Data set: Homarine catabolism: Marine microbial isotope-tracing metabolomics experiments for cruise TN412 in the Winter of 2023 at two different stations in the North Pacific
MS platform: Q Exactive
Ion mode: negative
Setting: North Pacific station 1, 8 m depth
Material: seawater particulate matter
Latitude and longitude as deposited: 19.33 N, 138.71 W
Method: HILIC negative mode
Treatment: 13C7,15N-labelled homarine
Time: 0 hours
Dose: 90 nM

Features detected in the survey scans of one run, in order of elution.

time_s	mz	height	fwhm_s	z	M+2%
960	61.004	5.7e4	19	-	-
960	256.877	4.4e4	19	-	-
960	134.915	3.2e4	26	-	-
961	165.019	5.9e4	17	-	-
961	358.829	3.6e4	15	-	-
961	109.941	3.7e4	8	-	-
963	212.877	2.9e4	36	-	-
963	252.921	2.7e4	10	-	-
963	284.268	2.9e4	11	-	-
963	215.010	2.8e4	11	-	-
963	123.971	2.4e4	8	-	-
964	158.934	9.0e4	23	-	-
964	194.930	8.5e4	64	-	-
964	138.937	5.7e4	27	-	-
964	78.918	4.5e4	29	-	-
964	256.237	3.9e4	70	-	-
964	196.928	2.8e4	15	-	-
964	260.874	2.5e4	15	-	-
964	87.019	2.4e4	10	-	-
964	99.044	2.1e4	16	-	-
965	148.112	4.0e4	47	-	-
965	178.929	3.3e4	7	-	-
966	123.925	2.0e4	10	-	-
968	176.932	1.7e5	67	-	-
968	148.051	4.8e4	17	-	-
968	114.935	3.5e4	6	-	-
968	82.960	3.1e4	15	-	-
968	195.931	3.0e4	29	-	-
969	234.923	6.5e4	34	-	-
969	192.910	4.2e4	44	-	-
969	123.969	1.9e4	11	-	-
970	118.926	2.6e4	17	-	-
971	132.056	1.3e5	4	-	-
971	90.009	4.3e4	7	-	-
971	184.938	3.3e4	21	-	-
971	122.035	2.9e4	10	-	-
971	110.939	2.0e4	9	-	-
973	238.891	2.9e4	16	-	-
974	284.268	2.7e4	6	-	-
974	113.023	2.2e4	10	-	-
